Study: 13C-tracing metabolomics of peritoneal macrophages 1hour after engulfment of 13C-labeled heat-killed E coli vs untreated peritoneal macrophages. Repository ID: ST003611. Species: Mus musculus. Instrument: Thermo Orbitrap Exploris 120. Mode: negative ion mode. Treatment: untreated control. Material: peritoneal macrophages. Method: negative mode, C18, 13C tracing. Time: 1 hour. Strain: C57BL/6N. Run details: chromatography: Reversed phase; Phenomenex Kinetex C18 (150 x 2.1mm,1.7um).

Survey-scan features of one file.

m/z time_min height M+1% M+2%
68.174 3.68 5.3e5 - -
589.518 3.68 4.4e5 42 -
273.134 3.68 4.1e5 - -
680.549 3.68 4.0e5 - -
72.993 3.68 3.9e5 - -
243.087 3.68 3.5e5 - -
215.056 3.68 2.8e5 - -
331.140 3.68 2.4e5 - -
70.816 3.68 2.3e5 - -
429.213 3.68 2.2e5 - -
341.223 3.68 1.9e5 - -
691.537 3.68 1.9e5 - -
98.025 3.68 1.8e5 - -
649.436 3.68 1.8e5 - -
68.285 3.68 1.8e5 - -
71.067 3.68 1.7e5 - -
667.446 3.68 1.7e5 - -
558.466 3.68 1.7e5 - -
183.066 3.68 1.6e5 - -
347.094 3.68 1.6e5 - -
343.285 3.68 1.6e5 - -
343.140 3.68 1.6e5 - -
152.002 3.68 1.5e5 - -
357.156 3.68 1.4e5 - -
255.124 3.68 1.4e5 - -
164.035 3.68 1.3e5 - -
371.171 3.68 1.3e5 - -
767.522 3.68 1.1e5 - -
309.111 3.68 1.1e5 - -
132.900 3.68 5.1e5 - -
790.538 3.68 3.7e5 - -
137.892 3.68 3.6e5 - -
925.844 3.68 2.3e5 53 -
144.067 3.68 2.1e5 - -
233.103 3.68 2.0e5 - -
241.145 3.68 1.6e5 - -
451.292 3.68 1.5e5 - -
297.098 3.68 1.2e5 - -
165.019 3.69 9.0e5 - -
329.270 3.69 8.3e5 25 -
129.019 3.69 7.9e5 - -
99.926 3.69 5.0e5 - -
229.072 3.69 3.3e5 - -
189.040 3.69 3.1e5 - -
201.088 3.69 1.7e5 - -
423.180 3.69 1.1e5 - -
377.273 3.69 1.0e5 - -
231.087 3.69 8.0e5 18 -
273.098 3.69 6.9e5 14 -
194.049 3.69 4.4e5 - -
199.061 3.69 3.5e5 - -
217.108 3.69 3.1e5 - -
345.282 3.69 3.0e5 - -
289.093 3.69 2.6e5 - -
210.044 3.69 2.5e5 - -
381.257 3.69 2.3e5 - -
125.061 3.69 2.0e5 - -
313.129 3.69 1.9e5 - -
315.109 3.69 1.5e5 - -
345.119 3.69 1.4e5 - -
187.072 3.69 1.4e5 - -
333.156 3.69 1.3e5 - -
99.009 3.69 1.1e5 - -
489.362 3.69 9.5e4 - -
97.066 3.70 1.0e6 - -
259.119 3.70 6.1e5 - -
227.093 3.70 5.1e5 - -
213.077 3.70 4.9e5 - -
259.082 3.70 4.8e5 - -
161.100 3.70 3.9e5 - -
120.032 3.70 3.3e5 - -
287.114 3.70 3.2e5 - -
245.067 3.70 3.2e5 - -
127.076 3.70 2.6e5 - -
317.124 3.70 2.2e5 - -
359.135 3.70 2.1e5 - -
285.098 3.70 2.0e5 - -
488.242 3.70 1.9e5 - -
160.062 3.70 1.8e5 - -
201.041 3.70 1.6e5 - -
83.050 3.70 1.4e5 - -
387.166 3.70 1.2e5 - -
863.565 3.70 7.3e5 53 16
257.103 3.70 5.7e5 - -
171.066 3.70 5.4e5 - -
115.040 3.70 5.3e5 - -
217.072 3.70 5.0e5 - -
175.061 3.70 4.5e5 - -
271.119 3.70 3.8e5 - -
241.108 3.70 3.5e5 - -
200.986 3.70 3.0e5 - -
241.072 3.70 2.9e5 - -
143.035 3.70 2.8e5 - -
725.532 3.70 2.4e5 - -
701.513 3.70 2.3e5 - -
185.046 3.70 2.3e5 - -
261.098 3.70 2.2e5 - -
113.061 3.70 2.1e5 - -
247.082 3.70 2.0e5 - -
699.497 3.70 2.0e5 - -
145.087 3.70 2.0e5 - -
169.087 3.70 2.0e5 - -
303.145 3.70 2.0e5 - -
329.161 3.70 1.9e5 - -
133.051 3.70 1.9e5 - -
227.129 3.70 1.8e5 - -
131.071 3.70 1.7e5 - -
647.466 3.70 1.6e5 - -
269.249 3.70 1.5e5 - -
373.151 3.70 1.5e5 - -
361.150 3.70 1.4e5 - -
249.078 3.70 1.4e5 - -
738.508 3.70 1.3e5 - -
168.989 3.70 1.0e5 - -
403.289 3.70 9.7e4 - -
201.077 3.71 7.1e5 - -
716.524 3.71 5.5e5 47 -
143.071 3.71 4.9e5 - -
714.508 3.71 4.5e5 54 -
127.040 3.71 4.5e5 - -
243.124 3.71 4.3e5 - -
776.561 3.71 3.8e5 63 -
315.145 3.71 3.6e5 - -
792.555 3.71 3.2e5 50 -
791.542 3.71 3.1e5 - -
389.293 3.71 3.0e5 - -
199.098 3.71 2.8e5 - -
728.560 3.71 2.6e5 - -
231.124 3.71 2.5e5 - -
317.088 3.71 2.5e5 - -
303.109 3.71 2.3e5 - -
102.020 3.71 2.1e5 - -
819.496 3.71 2.0e5 - -
431.320 3.71 2.0e5 - -
229.145 3.71 1.9e5 - -
154.966 3.71 1.9e5 - -
301.093 3.71 1.9e5 - -
674.485 3.71 1.8e5 - -
773.532 3.71 1.8e5 - -
113.024 3.71 1.7e5 - -
433.336 3.71 1.7e5 - -
247.119 3.71 1.6e5 - -
269.103 3.71 1.6e5 - -
271.083 3.71 1.5e5 - -
285.171 3.71 1.5e5 - -
795.550 3.71 1.5e5 - -
347.135 3.71 1.4e5 - -
130.051 3.71 1.3e5 - -
196.029 3.71 1.3e5 - -
705.572 3.71 1.3e5 - -
271.155 3.71 1.2e5 - -
534.354 3.71 1.2e5 - -
313.239 3.71 9.5e4 - -
726.545 3.71 9.8e5 41 -
836.545 3.71 7.4e5 70 -
834.529 3.71 6.6e5 68 -
219.087 3.71 5.1e5 - -
299.099 3.71 4.9e5 - -
94.981 3.71 4.7e5 - -
121.030 3.71 4.6e5 - -
741.527 3.71 3.9e5 - -
746.513 3.71 3.5e5 - -
203.056 3.71 3.5e5 - -
774.528 3.71 3.5e5 - -
229.108 3.71 3.4e5 - -
73.029 3.71 3.3e5 - -
698.513 3.71 3.3e5 - -
189.077 3.71 2.9e5 - -
275.114 3.71 2.8e5 - -
152.986 3.71 2.7e5 - -
116.035 3.71 2.5e5 - -
577.432 3.71 2.5e5 - -
373.054 3.71 2.5e5 - -
289.129 3.71 2.3e5 - -
315.181 3.71 2.2e5 - -
764.524 3.71 2.2e5 - -
87.617 3.71 2.2e5 - -
160.070 3.71 2.0e5 - -
99.045 3.71 2.0e5 - -
273.171 3.71 1.7e5 - -
331.176 3.71 1.6e5 - -
245.139 3.71 1.6e5 - -
233.067 3.71 1.6e5 - -
231.051 3.71 1.6e5 - -
211.098 3.71 1.5e5 - -
213.113 3.71 1.4e5 - -
261.134 3.71 1.3e5 - -
641.573 3.71 1.3e5 - -
257.067 3.71 1.1e5 - -
742.540 3.72 7.1e5 49 -
309.280 3.72 5.0e5 - -
75.009 3.72 3.8e5 - -
365.164 3.72 3.6e5 - -
737.537 3.72 3.5e5 66 32
842.981 3.72 3.5e5 105 -
306.040 3.72 3.4e5 - -
301.130 3.72 3.1e5 - -
688.492 3.72 2.4e5 - -
160.936 3.72 2.4e5 - -
389.325 3.72 2.1e5 - -
